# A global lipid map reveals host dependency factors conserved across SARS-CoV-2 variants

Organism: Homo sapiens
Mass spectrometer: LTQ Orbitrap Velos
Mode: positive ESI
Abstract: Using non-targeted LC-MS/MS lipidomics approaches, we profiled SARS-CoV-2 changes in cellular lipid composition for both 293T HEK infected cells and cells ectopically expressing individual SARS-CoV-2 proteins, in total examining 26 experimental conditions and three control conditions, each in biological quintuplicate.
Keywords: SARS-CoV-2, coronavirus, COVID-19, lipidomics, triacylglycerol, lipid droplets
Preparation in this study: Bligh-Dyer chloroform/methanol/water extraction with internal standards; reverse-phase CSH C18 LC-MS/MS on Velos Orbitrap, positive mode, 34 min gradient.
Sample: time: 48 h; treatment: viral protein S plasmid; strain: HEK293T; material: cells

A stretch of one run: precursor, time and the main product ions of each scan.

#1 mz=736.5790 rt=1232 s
Peak m/z,Int. (%)
186.0085,11
185.0048,31
183.9991,100

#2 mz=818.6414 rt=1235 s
Peak m/z,Int. (%)
760.6217,100
759.8923,12
677.5284,14
633.6205,9
578.4615,7
184.0145,65

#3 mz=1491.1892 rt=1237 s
Peak m/z,Int. (%)
1432.1282,2
943.5924,100
774.6532,9
760.6316,79
745.6753,3
731.6377,49
730.6198,6
713.7665,2

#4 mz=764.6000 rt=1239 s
Peak m/z,Int. (%)
187.0822,11
186.0788,47
185.0780,45
184.0744,100
125.0006,2

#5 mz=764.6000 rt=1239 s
Peak m/z,Int. (%)
187.1582,11
186.0648,41
185.0312,49
184.0339,100

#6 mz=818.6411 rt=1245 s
Peak m/z,Int. (%)
760.6934,100
759.6476,9
758.5645,3
677.5861,68
633.5675,74
184.1318,8

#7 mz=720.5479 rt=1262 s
Peak m/z,Int. (%)
579.5362,100
578.5875,16
577.5349,11
184.0302,2

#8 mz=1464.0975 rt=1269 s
Peak m/z,Int. (%)
841.6459,33
762.6053,8
758.1088,10
744.6230,100
733.6294,20
732.5977,17
605.6569,9
604.5835,86
603.5579,52
578.4229,7
577.5482,4

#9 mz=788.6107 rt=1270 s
Peak m/z,Int. (%)
506.3597,5
186.0705,5
185.0735,23
184.1056,100

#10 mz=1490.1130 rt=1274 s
Peak m/z,Int. (%)
772.7459,32
759.9343,6
746.4446,3
745.6099,50
743.8623,9
604.5546,100
603.6157,41

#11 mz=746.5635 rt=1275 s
Peak m/z,Int. (%)
605.5455,100
604.5441,10
603.5350,11
341.3008,3
340.2949,4
309.3022,4
308.2975,4
267.2622,6
266.2580,9
265.2548,10
248.2492,3
185.0783,7
184.0746,81
176.9938,7
135.1188,4
109.1021,4
97.1024,3
95.0863,4

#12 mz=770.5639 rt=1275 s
Peak m/z,Int. (%)
629.6170,100
628.6918,16
627.6768,9
184.0570,14

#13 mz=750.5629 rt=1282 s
Peak m/z,Int. (%)
186.0787,11
185.0779,26
184.0743,100
184.0539,2
146.9826,2

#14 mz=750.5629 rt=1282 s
Peak m/z,Int. (%)
732.6425,4
707.5952,20
706.6419,12
705.6934,3
663.5464,7
627.5661,3
626.5323,23
625.5266,9
609.6223,5
608.5590,5
392.2545,11
390.3517,2
387.2817,4
364.1341,6
359.2921,6
186.1102,6
185.0368,26
184.0326,100

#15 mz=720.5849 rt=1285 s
Peak m/z,Int. (%)
579.6534,3
480.3999,6
479.4424,4
186.0633,10
185.0613,28
184.0396,100

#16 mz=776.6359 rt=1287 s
Peak m/z,Int. (%)
758.5143,6
733.6339,12
732.6121,4
652.6555,7
392.2639,23
385.3269,9
186.0386,9
185.0431,26
184.0525,100

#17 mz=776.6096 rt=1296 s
Peak m/z,Int. (%)
758.4937,3
733.6160,5
732.5761,5
652.5906,3
392.2977,23
385.2603,7
186.0151,7
185.0297,21
184.0354,100

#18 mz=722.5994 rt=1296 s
Peak m/z,Int. (%)
186.0787,10
185.0779,25
184.0743,100

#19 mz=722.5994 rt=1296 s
Peak m/z,Int. (%)
186.0676,10
185.0465,29
184.0513,100

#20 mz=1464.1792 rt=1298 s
Peak m/z,Int. (%)
1405.2379,4
927.6677,8
903.6886,5
758.7360,12
744.6356,61
744.0117,10
742.6758,2
734.6352,11
720.5709,100

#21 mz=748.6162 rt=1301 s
Peak m/z,Int. (%)
186.0789,10
185.0781,24
184.0745,100
184.0502,2
164.0094,2

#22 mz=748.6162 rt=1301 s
Peak m/z,Int. (%)
705.4560,50
625.6074,3
607.6151,7
386.2855,4
186.1262,7
185.0371,23
184.0441,100

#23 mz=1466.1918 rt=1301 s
Peak m/z,Int. (%)
1407.2225,5
929.6973,7
929.0696,3
903.6844,6
760.5768,17
746.6245,100
745.8393,14
744.7061,5
734.5881,16
722.6589,5
721.6006,9
720.6145,91
719.9976,8

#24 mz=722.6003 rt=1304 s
Peak m/z,Int. (%)
186.0789,11
185.0781,27
184.0745,100

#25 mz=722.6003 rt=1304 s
Peak m/z,Int. (%)
705.5458,3
186.0331,13
185.0152,27
184.0250,100

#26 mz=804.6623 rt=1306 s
Peak m/z,Int. (%)
761.3231,8
745.5135,12
663.5344,68
654.0176,9
641.5534,16
605.5535,11
559.0260,9
415.3227,10
387.2814,17
386.2770,32
385.2758,14
366.7179,9
186.0782,21
185.0775,22
184.0741,100
164.0091,43
146.9823,16
120.9664,15

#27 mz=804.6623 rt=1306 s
Peak m/z,Int. (%)
786.8015,17
762.8251,12
761.5170,100
746.5919,36
745.6063,53
744.6671,9
664.6514,8
663.5438,91
619.6307,73
605.6290,28
464.4120,13
420.4287,33
419.3621,46
418.3889,33
390.3480,11
386.4131,15
385.4214,11
184.1239,14

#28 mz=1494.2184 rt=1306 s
Peak m/z,Int. (%)
1435.2478,6
1434.1022,2
931.6664,5
930.6929,9
929.6952,4
762.6447,8
761.6718,17
760.5897,9
748.6353,51
747.6619,100
746.6536,68

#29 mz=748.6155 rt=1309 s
Peak m/z,Int. (%)
186.0605,11
185.0640,25
184.0578,100

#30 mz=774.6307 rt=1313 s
Peak m/z,Int. (%)
731.5491,13
186.0327,5
185.0275,19
184.0059,100
